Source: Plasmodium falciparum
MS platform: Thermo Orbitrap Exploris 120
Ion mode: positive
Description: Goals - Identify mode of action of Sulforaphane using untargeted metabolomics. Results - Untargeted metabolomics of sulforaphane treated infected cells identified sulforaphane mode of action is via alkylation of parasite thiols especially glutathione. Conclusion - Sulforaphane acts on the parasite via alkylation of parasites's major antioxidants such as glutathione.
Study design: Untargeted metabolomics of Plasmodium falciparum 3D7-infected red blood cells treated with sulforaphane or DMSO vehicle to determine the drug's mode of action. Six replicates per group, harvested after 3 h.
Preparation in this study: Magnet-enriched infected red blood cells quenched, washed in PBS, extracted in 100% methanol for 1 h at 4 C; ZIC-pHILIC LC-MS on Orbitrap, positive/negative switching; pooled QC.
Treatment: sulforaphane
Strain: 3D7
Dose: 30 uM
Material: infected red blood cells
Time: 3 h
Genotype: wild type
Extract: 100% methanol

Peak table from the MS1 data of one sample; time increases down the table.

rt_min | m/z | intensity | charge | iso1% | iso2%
7.03 | 262.645 | 2.4e5 | - | - | -
7.04 | 971.673 | 6.1e5 | - | - | -
7.04 | 497.337 | 4.8e5 | - | - | -
7.04 | 307.212 | 2.8e5 | - | - | -
7.07 | 300.780 | 3.3e5 | - | - | -
7.07 | 147.113 | 2.7e5 | - | - | -
7.09 | 453.316 | 3.8e5 | - | - | -
7.10 | 343.161 | 2.3e6 | - | - | -
7.10 | 87.625 | 9.8e5 | - | - | -
7.10 | 727.341 | 7.3e5 | - | - | -
7.10 | 679.462 | 3.3e5 | - | - | -
7.10 | 328.139 | 2.8e5 | - | - | -
7.14 | 462.349 | 2.3e6 | 2 | 51 | -
7.14 | 501.267 | 1.2e6 | 1 | 24 | -
7.14 | 87.401 | 4.0e5 | - | - | -
7.14 | 629.848 | 3.3e5 | 2 | 84 | -
7.14 | 213.095 | 3.2e5 | - | - | -
7.14 | 513.238 | 3.1e5 | - | - | -
7.14 | 213.178 | 2.8e5 | - | - | -
7.14 | 151.061 | 2.6e5 | - | - | -
7.15 | 199.180 | 4.4e5 | - | - | -
7.15 | 344.165 | 3.9e5 | - | - | -
7.15 | 361.140 | 3.9e5 | - | - | -
7.15 | 616.177 | 2.9e5 | - | - | -
7.17 | 727.842 | 6.0e5 | 2 | 50 | -
7.20 | 114.037 | 2.5e6 | - | - | -
7.20 | 104.071 | 1.5e6 | - | - | -
7.20 | 301.051 | 6.2e5 | - | - | -
7.20 | 212.089 | 4.3e5 | - | - | -
7.21 | 180.031 | 1.2e6 | - | - | -
7.21 | 227.183 | 4.0e5 | - | - | -
7.21 | 172.116 | 4.0e5 | - | - | -
7.21 | 453.377 | 2.6e5 | - | - | -
7.23 | 625.323 | 7.9e5 | - | - | -
7.23 | 235.689 | 6.8e5 | 2 | 32 | -
7.23 | 340.273 | 5.4e5 | - | - | -
7.24 | 300.059 | 4.4e5 | - | - | -
7.27 | 463.352 | 3.6e5 | - | - | -
7.27 | 626.326 | 2.5e5 | - | - | -
7.29 | 87.625 | 8.7e5 | - | - | -
7.29 | 234.077 | 7.1e5 | - | - | -
7.29 | 585.267 | 5.6e5 | 2 | 59 | -
7.29 | 250.051 | 2.8e5 | - | - | -
7.30 | 199.217 | 6.7e5 | - | - | -
7.30 | 355.223 | 5.5e5 | - | - | -
7.30 | 340.273 | 4.1e5 | - | - | -
7.32 | 146.980 | 9.3e5 | - | - | -
7.32 | 972.674 | 3.7e5 | - | - | -
7.33 | 375.239 | 7.7e5 | - | - | -
7.33 | 227.168 | 3.8e5 | - | - | -
7.35 | 136.062 | 2.2e6 | - | - | -
7.35 | 89.071 | 6.5e5 | - | - | -
7.35 | 279.159 | 2.5e5 | - | - | -
7.35 | 626.233 | 2.5e5 | - | - | -
7.36 | 652.333 | 2.6e5 | - | - | -
7.36 | 72.044 | 2.4e5 | - | - | -
7.38 | 276.196 | 1.2e6 | - | - | -
7.38 | 298.151 | 1.1e6 | - | - | -
7.38 | 87.625 | 7.3e5 | - | - | -
7.38 | 395.215 | 6.6e5 | - | - | -
7.38 | 578.274 | 3.3e5 | - | - | -
7.38 | 104.107 | 3.2e5 | - | - | -
7.39 | 418.291 | 1.0e6 | 1 | 22 | -
7.39 | 423.183 | 8.7e5 | - | - | -
7.39 | 348.773 | 8.2e5 | - | - | -
7.39 | 145.097 | 4.2e5 | - | - | -
7.39 | 100.076 | 3.5e5 | - | - | -
7.41 | 237.196 | 5.4e5 | - | - | -
7.41 | 215.175 | 4.1e5 | - | - | -
7.42 | 162.149 | 1.9e6 | 1 | 12 | -
7.42 | 150.112 | 9.8e5 | - | - | -
7.42 | 272.233 | 4.1e5 | - | - | -
7.44 | 288.093 | 5.8e5 | - | - | -
7.44 | 432.307 | 5.2e5 | - | - | -
7.44 | 374.161 | 3.1e5 | - | - | -
7.44 | 116.071 | 2.6e5 | - | - | -
7.47 | 175.108 | 6.2e5 | - | - | -
7.49 | 212.121 | 2.1e6 | 2 | 29 | -
7.49 | 423.235 | 1.7e6 | 1 | 25 | -
7.49 | 255.145 | 1.5e6 | - | - | -
7.49 | 340.273 | 5.2e5 | - | - | -
7.49 | 679.543 | 3.3e5 | - | - | -
7.50 | 697.522 | 1.4e6 | - | - | -
7.50 | 550.751 | 6.2e5 | - | - | -
7.50 | 554.286 | 5.5e5 | - | - | -
7.50 | 276.728 | 4.0e5 | - | - | -
7.50 | 227.183 | 3.8e5 | - | - | -
7.50 | 246.145 | 3.6e5 | - | - | -
7.50 | 493.244 | 3.6e5 | - | - | -
7.50 | 526.874 | 3.6e5 | - | - | -
7.50 | 227.169 | 2.7e5 | - | - | -
7.50 | 90.055 | 2.5e5 | - | - | -
7.52 | 413.207 | 8.7e5 | - | - | -
7.52 | 710.275 | 6.0e5 | - | - | -
7.52 | 725.573 | 4.9e5 | - | - | -
7.52 | 661.334 | 2.8e5 | - | - | -
7.53 | 106.086 | 4.7e5 | - | - | -
7.53 | 453.316 | 3.5e5 | - | - | -
7.55 | 114.066 | 1.2e6 | - | - | -
7.55 | 581.297 | 1.1e6 | 1 | 37 | -
